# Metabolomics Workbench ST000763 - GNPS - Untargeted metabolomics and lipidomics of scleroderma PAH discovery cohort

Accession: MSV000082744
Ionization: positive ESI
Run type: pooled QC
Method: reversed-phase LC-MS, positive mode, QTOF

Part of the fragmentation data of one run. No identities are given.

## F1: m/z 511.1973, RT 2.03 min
n	m/z	intensità
1	86.0985	3
2	104.1082	18
3	105.1119	5
4	125.0010	4
5	184.0735	80
6	185.0768	22
7	328.2944	4
8	455.1342	46
9	493.3449	47
10	511.1974	100

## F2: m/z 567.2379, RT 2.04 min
n	m/z	intensità
1	59.0631	13
2	377.3552	2
3	447.2781	12
4	465.1859	4
5	507.2798	6
6	526.2257	3
7	526.2505	9
8	532.4436	6
9	549.4530	7
10	567.2350	100

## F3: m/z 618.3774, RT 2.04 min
n	m/z	intensità
1	88.1138	49
2	119.0862	7
3	263.1282	4
4	397.2009	4
5	531.2729	23
6	618.3693	100

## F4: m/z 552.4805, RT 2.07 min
n	m/z	intensità
1	88.1145	8
2	119.0859	5
3	120.0887	5
4	455.1338	100
5	496.3412	10
6	511.1966	86
7	534.2194	8
8	535.2870	35
9	552.4810	39

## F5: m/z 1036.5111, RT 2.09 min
n	m/z	intensità
1	397.1998	7
2	531.2736	100
3	548.2998	45
4	1036.5057	33

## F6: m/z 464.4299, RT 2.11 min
n	m/z	intensità
1	88.1133	73
2	171.1370	54
3	292.2989	27
4	310.3099	23
5	390.2749	8
6	429.3369	10
7	446.2880	8
8	446.3061	18
9	447.3324	9
10	464.4303	100

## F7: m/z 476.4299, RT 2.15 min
n	m/z	intensità
1	83.0878	2
2	100.1127	24
3	295.1951	22
4	296.1967	45
5	355.2147	5
6	356.2222	12
7	356.2546	6
8	377.3317	2
9	459.2801	2
10	476.4292	100

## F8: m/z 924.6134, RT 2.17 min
n	m/z	intensità
1	195.1218	29
2	377.3251	60
3	394.3515	100
4	924.6103	22

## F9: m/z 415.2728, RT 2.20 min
n	m/z	intensità
1	295.1946	100
2	355.2148	17
3	355.2503	6

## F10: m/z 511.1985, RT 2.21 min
n	m/z	intensità
1	104.1059	2
2	184.0726	11
3	185.0757	1
4	295.1872	4
5	355.2530	2
6	451.3138	2
7	455.1360	33
8	493.3442	5
9	493.3641	2
10	511.1973	100

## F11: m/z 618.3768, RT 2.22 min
n	m/z	intensità
1	88.0782	9
2	88.1137	84
3	119.0861	7
4	263.1289	5
5	337.2384	6
6	397.1978	5
7	531.2769	33
8	558.4440	21
9	559.1684	30
10	618.3737	100

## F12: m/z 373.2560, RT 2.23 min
n	m/z	intensità
1	235.1470	10
2	264.2432	10
3	295.1945	100
4	313.2143	14
5	320.3011	7
6	338.3063	9
7	355.2169	21
8	356.1113	15
9	356.2900	8
10	373.2586	28

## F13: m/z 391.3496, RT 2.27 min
n	m/z	intensità
1	59.0621	5
2	149.0232	100
3	167.0343	12
4	279.1598	8

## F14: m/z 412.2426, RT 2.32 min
n	m/z	intensità
1	83.0882	12
2	88.1149	10
3	100.1133	100
4	133.0663	5
5	311.1649	5
6	325.2796	11
7	376.3142	10
8	395.3376	8
9	395.3503	14
10	412.2487	100

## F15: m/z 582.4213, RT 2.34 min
n	m/z	intensità
1	184.0733	10
2	506.3593	7
3	524.3710	100
4	582.4250	14

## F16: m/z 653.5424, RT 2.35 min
n	m/z	intensità
1	59.0625	12
2	123.0922	3
3	184.0736	2
4	524.3727	4
5	525.3620	1
6	616.1761	1
7	618.4871	1
8	635.4109	1
9	636.2902	4
10	653.5455	100

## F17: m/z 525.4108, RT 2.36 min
n	m/z	intensità
1	86.0976	5
2	104.1078	26
3	105.1109	8
4	124.9999	7
5	184.0730	100
6	185.0760	36
7	342.3090	8
8	448.2895	4
9	507.3634	77
10	523.7010	5

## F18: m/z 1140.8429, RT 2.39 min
n	m/z	intensità
1	487.2781	4
2	546.3519	100
3	1140.8353	78

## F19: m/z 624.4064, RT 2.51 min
n	m/z	intensità
1	59.0640	15
2	184.0723	4
3	415.3563	2
4	525.3578	2
5	561.3483	2
6	579.4753	3
7	589.4747	4
8	607.4562	4
9	607.4858	3
10	624.4102	100

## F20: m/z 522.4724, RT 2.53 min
n	m/z	intensità
1	88.1130	42
2	100.1175	4
3	184.0728	20
4	379.0981	3
5	468.3953	7
6	469.4125	3
7	504.3432	7
8	505.2409	17
9	505.4162	5
10	522.4714	100

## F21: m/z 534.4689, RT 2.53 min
n	m/z	intensità
1	100.1134	10
2	119.0851	6
3	120.0892	5
4	121.0904	1
5	236.1498	1
6	239.1419	2
7	239.1587	1
8	399.2097	1
9	435.3589	1
10	534.4713	100

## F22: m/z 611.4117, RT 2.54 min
n	m/z	intensità
1	219.1714	3
2	277.2147	2
3	278.2214	2
4	279.2283	3
5	524.3556	3
6	553.2745	4
7	558.4593	6
8	576.4774	15
9	594.4781	8
10	611.4130	100

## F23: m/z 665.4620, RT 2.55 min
n	m/z	intensità
1	100.1127	21
2	184.0733	5
3	447.1631	2
4	555.2524	2
5	581.2379	2
6	582.2373	2
7	637.3054	4
8	654.3483	2
9	655.3455	2
10	665.4593	100

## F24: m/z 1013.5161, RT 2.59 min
n	m/z	intensità
1	581.2401	14
2	637.3038	98
3	638.3084	5
4	654.3289	25
5	736.4071	100
6	737.4117	6
7	974.9238	10
8	1013.5162	42

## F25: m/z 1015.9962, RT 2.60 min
n	m/z	intensità
1	637.3013	5
2	638.3059	6
3	659.2844	100
4	660.2809	8
5	736.4050	85
6	737.4128	8
7	1015.9941	73

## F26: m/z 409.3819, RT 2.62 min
n	m/z	intensità
1	89.0608	14
2	133.0858	16
3	134.0894	6
4	177.1117	6
5	195.1228	78
6	196.1266	50
7	391.3464	4
8	392.3452	100

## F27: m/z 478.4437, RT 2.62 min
n	m/z	intensità
1	88.0747	11
2	88.1134	84
3	221.0768	6
4	418.1848	6
5	461.2958	5
6	478.4424	100

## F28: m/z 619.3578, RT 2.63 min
n	m/z	intensità
1	88.0768	12
2	88.1132	63
3	89.1168	12
4	119.0859	16
5	263.1253	8
6	339.2510	18
7	398.2055	8
8	411.1705	7
9	531.2739	20
10	532.2769	100

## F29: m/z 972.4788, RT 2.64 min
n	m/z	intensità
1	581.2402	17
2	637.3035	100
3	638.3085	11
4	654.3293	35
5	972.4774	24

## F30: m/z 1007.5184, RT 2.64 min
n	m/z	intensità
1	369.2976	13
2	370.3021	11
3	581.2408	14
4	637.3030	100
5	638.3137	6
6	654.3299	22
7	655.3307	5
8	724.4044	63
9	947.5134	18
10	1007.5118	21

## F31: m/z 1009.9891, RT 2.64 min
n	m/z	intensità
1	637.3149	12
2	640.2900	6
3	659.2845	100
4	660.2736	10
5	660.3087	13
6	724.3765	24
7	724.4044	44
8	725.3857	9
9	950.4711	6
10	1009.9872	66

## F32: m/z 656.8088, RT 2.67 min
n	m/z	intensità
1	525.1747	7
2	527.1822	9
3	581.2364	15
4	582.2377	7
5	583.2490	35
6	637.3024	47
7	639.3065	100
8	640.3126	22
9	654.3356	10
10	656.8062	19

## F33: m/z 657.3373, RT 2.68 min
n	m/z	intensità
1	583.2466	9
2	584.2525	27
3	637.3007	6
4	638.3068	6
5	640.3110	100
6	657.3381	34

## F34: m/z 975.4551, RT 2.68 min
n	m/z	intensità
1	339.2312	3
2	581.2361	8
3	582.2403	3
4	618.1819	17
5	637.3036	42
6	638.3218	36
7	654.3220	12
8	659.2872	35
9	660.2856	14
10	975.4552	100

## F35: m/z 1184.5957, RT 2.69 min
n	m/z	intensità
1	397.2024	6
2	531.2736	100
3	548.2974	7
4	637.3051	20
5	654.3327	8
6	1184.5967	53

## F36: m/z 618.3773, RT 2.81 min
n	m/z	intensità
1	88.0768	6
2	88.1135	37
3	119.0855	5
4	263.1278	2
5	397.2013	3
6	411.1791	2
7	531.2710	32
8	559.1680	3
9	618.3700	100

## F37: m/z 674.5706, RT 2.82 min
n	m/z	intensità
1	100.1126	19
2	184.0730	12
3	377.0889	12
4	433.1520	43
5	575.2864	2
6	614.1779	23
7	614.4167	5
8	616.1786	10
9	674.5691	100

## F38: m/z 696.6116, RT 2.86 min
n	m/z	intensità
1	100.1127	14
2	281.2518	2
3	299.2516	1
4	309.2776	7
5	317.2661	2
6	581.5373	3
7	635.4592	1
8	636.4562	6
9	679.4990	3
10	696.6115	100

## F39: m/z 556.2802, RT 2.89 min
n	m/z	intensità
1	159.0800	17
2	223.0632	6
3	355.0691	7
4	357.0685	19
5	371.1004	10
6	372.1011	7
7	373.0970	33
8	483.1904	10
9	539.2549	100
10	556.2764	11

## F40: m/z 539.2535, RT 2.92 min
n	m/z	intensità
1	107.0522	3
2	131.0842	3
3	159.0800	20
4	175.0133	5
5	231.0783	5
6	373.1035	4
7	483.1898	24
8	504.4033	5
9	522.4268	12
10	539.2565	100

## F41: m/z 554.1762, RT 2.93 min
n	m/z	intensità
1	207.0315	10
2	223.0634	26
3	266.9998	20
4	281.0499	22
5	297.0818	6
6	355.0701	70
7	371.1009	100
8	519.1373	6
9	537.1464	10
10	554.1713	28

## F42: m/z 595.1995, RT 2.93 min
n	m/z	intensità
1	59.0632	22
2	265.2096	3
3	542.4619	10
4	551.2670	9
5	551.2951	4
6	559.4608	4
7	560.4752	25
8	577.4751	17
9	578.4799	6
10	595.1996	100

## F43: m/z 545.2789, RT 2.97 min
n	m/z	intensità
1	183.0420	14
2	229.0028	34
3	379.1078	11
4	435.1699	100
5	545.2799	43

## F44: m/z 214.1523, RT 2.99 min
n	m/z	intensità
1	85.0410	18
2	101.1056	9
3	113.0355	35
4	127.0852	28
5	131.0830	7
6	155.0826	41
7	172.1141	5
8	197.1294	100
9	197.1678	14
10	214.1563	83

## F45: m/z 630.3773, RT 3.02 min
n	m/z	intensità
1	100.1134	26
2	119.0857	15
3	133.0643	3
4	263.1284	5
5	307.1173	3
6	397.2000	9
7	411.1801	5
8	531.2743	73
9	630.3781	100

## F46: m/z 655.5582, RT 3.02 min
n	m/z	intensità
1	59.0636	9
2	219.1772	6
3	444.3438	5
4	525.1888	3
5	582.2437	22
6	638.3122	80
7	655.5629	100

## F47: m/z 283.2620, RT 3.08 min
n	m/z	intensità
1	84.0810	27
2	96.9507	24
3	102.9687	42
4	114.9604	100
5	163.0265	39
6	171.0215	34
7	182.0633	28
8	227.0895	57
9	265.2542	43
10	283.2638	81

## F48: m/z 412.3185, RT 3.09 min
n	m/z	intensità
1	100.1127	34
2	275.2593	23
3	330.2502	10
4	351.3094	9
5	352.3103	100
6	371.1807	5
7	377.3372	9
8	395.2925	7
9	395.3478	6
10	395.3713	8

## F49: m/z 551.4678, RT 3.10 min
n	m/z	intensità
1	100.1093	12
2	279.2305	13
3	391.3154	11
4	415.3543	11
5	417.3415	20
6	515.4475	23
7	533.4531	100
8	534.2714	16
9	549.6377	16
10	551.4686	88

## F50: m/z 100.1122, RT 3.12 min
n	m/z	intensità
1	55.0576	100
2	83.0876	73
3	100.1143	74

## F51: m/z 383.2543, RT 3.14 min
n	m/z	intensità
1	323.2258	100
2	383.2544	56

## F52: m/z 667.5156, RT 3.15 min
n	m/z	intensità
1	309.2101	22
2	323.2259	20
3	383.2467	4
4	607.4955	21
5	667.5170	100

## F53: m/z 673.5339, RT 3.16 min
n	m/z	intensità
1	329.2433	100
2	367.2819	18
3	389.2610	6
4	673.5328	50

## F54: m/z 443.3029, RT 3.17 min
n	m/z	intensità
1	309.2088	29
2	323.2246	100
3	383.2468	19
4	383.2826	5

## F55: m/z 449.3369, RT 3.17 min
n	m/z	intensità
1	59.0634	32
2	104.9928	7
3	348.1844	4
4	367.2806	88
5	389.2581	29
6	414.3351	4
7	431.3411	4
8	432.3438	9
9	449.3421	100

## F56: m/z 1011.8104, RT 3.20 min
n	m/z	intensità
1	667.5148	85
2	727.5383	12
3	1011.8076	100

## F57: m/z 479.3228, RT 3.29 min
n	m/z	intensità
1	59.0625	9
2	88.0763	13
3	88.1130	100
4	89.1164	23
5	461.3804	4

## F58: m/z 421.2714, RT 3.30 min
n	m/z	intensità
1	113.0005	16
2	169.0258	64
3	326.0402	7
4	338.1568	4
5	339.1995	4
6	386.3298	15
7	386.3502	5
8	403.3460	6
9	404.3498	12
10	421.2728	100

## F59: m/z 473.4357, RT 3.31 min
n	m/z	intensità
1	59.0630	13
2	88.1129	12
3	102.1289	4
4	413.2640	100
5	414.2623	7

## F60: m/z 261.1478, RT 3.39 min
n	m/z	intensità
1	82.9961	9
2	98.9760	100
3	99.9826	38
4	140.0039	12
5	141.0054	17
6	159.0006	39
7	159.0353	35
8	159.9970	9
9	160.0341	27
10	201.0549	14

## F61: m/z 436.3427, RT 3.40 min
n	m/z	intensità
1	113.1321	3
2	149.0228	68
3	167.0322	13
4	279.1577	10
5	391.2820	73
6	436.3408	100

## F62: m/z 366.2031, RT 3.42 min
n	m/z	intensità
1	88.1121	19
2	201.0496	10
3	223.0978	5
4	265.1321	9
5	279.0926	100
6	282.1830	5
7	324.1875	5
8	349.3108	4
9	366.2032	38

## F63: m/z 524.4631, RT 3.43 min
n	m/z	intensità
1	100.1133	12
2	184.0706	32
3	373.1938	9
4	419.3492	16
5	419.3785	10
6	471.4240	14
7	489.4220	41
8	507.4247	40
9	507.4504	8
10	524.4573	100

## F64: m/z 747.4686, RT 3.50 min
n	m/z	intensità
1	177.0927	23
2	506.1895	49
3	562.2399	20
4	562.2680	26
5	618.3129	82
6	674.3761	63
7	687.3503	19
8	730.4210	25
9	730.4552	21
10	747.4584	100

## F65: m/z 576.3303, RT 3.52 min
n	m/z	intensità
1	119.0842	30
2	307.1129	7
3	397.1989	20
4	411.1713	8
5	531.2728	89
6	541.4516	12
7	558.4594	10
8	559.3015	14
9	559.4717	21
10	576.3287	100

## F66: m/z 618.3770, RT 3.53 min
n	m/z	intensità
1	88.0745	4
2	88.1135	20
3	411.1773	3
4	498.1439	4
5	500.1544	6
6	531.2677	4
7	531.2884	7
8	559.1679	21
9	577.2070	3
10	618.3724	100

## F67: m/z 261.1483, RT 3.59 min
n	m/z	intensità
1	98.9756	100
2	99.9783	18
3	140.0005	31
4	141.0054	22
5	159.0340	23
6	159.9951	7
7	160.0053	13
8	160.0314	12
9	201.0599	19
10	261.1486	13

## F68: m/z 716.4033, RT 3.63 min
n	m/z	intensità
1	431.2285	7
2	616.1763	16
3	617.1807	95
4	671.3416	10
5	675.2628	8
6	716.3979	100

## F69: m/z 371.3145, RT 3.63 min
n	m/z	intensità
1	59.0632	81
2	111.0421	71
3	129.0518	100
4	147.0641	44
5	241.1749	50
6	259.1945	64
7	284.1494	30
8	310.3125	25
9	354.3439	41
10	371.3096	85

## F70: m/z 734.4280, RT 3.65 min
n	m/z	intensità
1	100.1129	5
2	219.1768	2
3	391.2816	2
4	523.1971	1
5	579.2650	3
6	616.1740	29
7	635.3233	19
8	638.1549	2
9	674.2264	8
10	734.4262	100

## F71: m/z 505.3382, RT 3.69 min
n	m/z	intensità
1	59.0625	19
2	115.0879	3
3	133.0641	3
4	149.0240	2
5	392.2782	2
6	422.2074	2
7	447.2254	2
8	447.2642	2
9	447.3795	4
10	505.3390	100

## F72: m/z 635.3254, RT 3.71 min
n	m/z	intensità
1	163.1107	2
2	219.1741	4
3	271.2063	2
4	279.1155	2
5	361.0964	3
6	467.1357	6
7	523.2000	15
8	579.2607	20
9	618.1831	2
10	635.3234	100

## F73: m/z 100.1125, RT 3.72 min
n	m/z	intensità
1	55.0576	100
2	83.0879	75
3	100.1144	70

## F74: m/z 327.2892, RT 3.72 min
n	m/z	intensità
1	88.1132	44
2	98.9849	100
3	100.1138	21
4	153.0659	29
5	174.9923	89
6	215.0268	36
7	226.1140	23
8	250.9988	84
9	310.1734	23
10	327.2931	41

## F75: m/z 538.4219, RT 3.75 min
n	m/z	intensità
1	104.1049	5
2	184.0726	4
3	203.1008	2
4	281.0546	7
5	371.2632	2
6	385.2909	11
7	386.2952	14
8	404.3040	15
9	503.4479	6
10	538.4217	100

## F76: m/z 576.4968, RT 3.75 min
n	m/z	intensità
1	279.2321	49
2	523.4396	7
3	541.4614	17
4	559.3573	5
5	559.4694	100
6	576.4926	80

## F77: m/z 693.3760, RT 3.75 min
n	m/z	intensità
1	59.0606	22
2	574.1584	10
3	633.1749	52
4	633.2664	7
5	633.4102	3
6	633.4439	7
7	657.4277	7
8	693.3681	100

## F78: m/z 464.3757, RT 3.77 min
n	m/z	intensità
1	74.0980	77
2	88.1135	9
3	405.3596	5
4	423.3243	6
5	429.3523	5
6	447.0983	5
7	447.2935	6
8	447.3559	8
9	447.3746	9
10	464.3714	100

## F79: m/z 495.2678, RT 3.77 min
n	m/z	intensità
1	189.0170	5
2	301.1386	6
3	323.3523	12
4	341.3569	8
5	413.2629	100
6	445.3650	10
7	460.3486	4
8	477.3479	6
9	477.3853	30
10	495.2743	27

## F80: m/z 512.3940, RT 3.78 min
n	m/z	intensità
1	177.0909	11
2	327.2034	13
3	363.3269	7
4	379.3570	28
5	421.3660	50
6	449.3630	20
7	467.3700	22
8	477.3533	21
9	495.3690	45
10	512.3995	100

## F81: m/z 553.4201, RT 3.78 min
n	m/z	intensità
1	59.0620	13
2	102.1268	1
3	163.1197	2
4	221.0661	1
5	281.2485	1
6	454.3662	1
7	493.2490	1
8	493.3478	1
9	553.4174	100

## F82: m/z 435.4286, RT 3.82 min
n	m/z	intensità
1	83.0874	8
2	88.1133	19
3	100.1127	95
4	229.0016	7
5	348.3269	12
6	352.1970	34
7	400.3406	9
8	417.3726	31
9	418.1589	11
10	435.4271	100

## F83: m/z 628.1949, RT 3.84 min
n	m/z	intensità
1	223.0634	26
2	266.9988	21
3	281.0514	20
4	341.0173	19
5	355.0699	89
6	371.1011	100
7	429.0883	16
8	445.1201	29
9	593.1556	8
10	628.1934	62

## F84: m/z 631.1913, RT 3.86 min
n	m/z	intensità
1	355.0700	15
2	356.0702	29
3	357.0676	34
4	358.0675	37
5	371.1010	16
6	372.1010	36
7	373.0984	40
8	374.0977	50
9	448.1175	20
10	631.1910	100

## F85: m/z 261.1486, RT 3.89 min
n	m/z	intensità
1	98.9756	100
2	99.9794	32
3	140.0007	24
4	141.0047	32
5	141.0382	15
6	159.0311	19
7	159.9986	14
8	160.0338	25
9	201.0628	13
10	201.1045	13

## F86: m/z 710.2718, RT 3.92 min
n	m/z	intensità
1	100.1120	20
2	135.0625	5
3	197.0768	3
4	537.0165	12
5	599.0087	3
6	599.0370	13
7	615.0588	6
8	625.4162	5
9	650.1382	52
10	710.2729	100

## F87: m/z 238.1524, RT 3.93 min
n	m/z	intensità
1	84.0827	55
2	88.1136	19
3	112.0526	30
4	151.0858	23
5	154.0578	20
6	154.0983	43
7	179.0861	48
8	196.1075	56
9	196.1444	100
10	221.1641	34

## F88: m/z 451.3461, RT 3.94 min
n	m/z	intensità
1	59.0646	37
2	60.0660	10
3	60.0831	9
4	102.1297	3
5	352.3571	6
6	368.1814	23
7	392.2832	4
8	433.4055	4
9	434.3604	6
10	451.3520	100

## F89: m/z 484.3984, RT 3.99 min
n	m/z	intensità
1	85.0297	6
2	88.1138	10
3	185.1591	5
4	271.2480	5
5	323.2252	7
6	407.3539	9
7	425.3547	13
8	449.4039	5
9	467.3571	5
10	484.3920	100

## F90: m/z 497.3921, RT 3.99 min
n	m/z	intensità
1	59.0646	22
2	143.1567	10
3	283.1745	7
4	325.1922	10
5	377.1883	10
6	415.2808	8
7	462.3671	11
8	479.2715	12
9	480.4077	9
10	497.3898	100

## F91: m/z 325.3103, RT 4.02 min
n	m/z	intensità
1	88.1129	100
2	180.1733	23
3	208.1712	53
4	223.1136	19
5	224.1255	21
6	238.1829	16
7	242.1779	28
8	266.1764	19
9	283.1753	26
10	308.2565	19

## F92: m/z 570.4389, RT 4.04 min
n	m/z	intensità
1	133.0678	2
2	177.0899	40
3	371.2032	8
4	489.4643	8
5	507.4817	3
6	517.4604	11
7	535.4683	7
8	553.4671	3
9	553.4871	3
10	570.4324	100

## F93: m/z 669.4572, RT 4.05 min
n	m/z	intensità
1	59.0640	9
2	219.1734	100
3	279.0895	12
4	596.3544	8
5	596.3728	25
6	606.4624	12
7	607.1351	12
8	609.4064	9
9	616.1728	17
10	652.3625	14

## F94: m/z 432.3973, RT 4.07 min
n	m/z	intensità
1	119.0843	10
2	135.0795	3
3	174.1479	5
4	175.1520	5
5	281.1405	4
6	298.2821	5
7	299.2882	3
8	415.2094	23
9	415.2548	5
10	432.3936	100

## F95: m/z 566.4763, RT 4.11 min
n	m/z	intensità
1	88.1129	22
2	369.3503	100
3	479.3746	15

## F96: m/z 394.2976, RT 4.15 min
n	m/z	intensità
1	149.0203	16
2	150.0252	17
3	151.0296	19
4	152.0318	8
5	168.0395	3
6	195.1205	6
7	282.1710	4
8	310.1616	5
9	377.3256	9
10	394.2985	100

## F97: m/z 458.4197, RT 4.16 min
n	m/z	intensità
1	88.0765	11
2	88.1131	100
3	398.2987	12
4	458.4201	75

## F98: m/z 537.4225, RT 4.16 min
n	m/z	intensità
1	59.0653	14
2	147.0658	12
3	281.0507	17
4	375.2846	9
5	417.2866	27
6	433.3025	16
7	477.3185	29
8	501.4973	10
9	504.1146	19
10	537.4238	100

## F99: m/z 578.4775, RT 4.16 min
n	m/z	intensità
1	280.2362	4
2	348.1753	4
3	405.3712	5
4	419.3559	5
5	479.3758	18
6	518.2264	6
7	525.4645	11
8	543.4730	33
9	561.4835	100

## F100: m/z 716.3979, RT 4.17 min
n	m/z	intensità
1	119.0896	5
2	431.2280	8
3	563.2680	6
4	565.2817	10
5	565.3049	15
6	616.1769	17
7	617.1786	100
8	656.1463	7
9	699.3734	58
10	716.3970	78
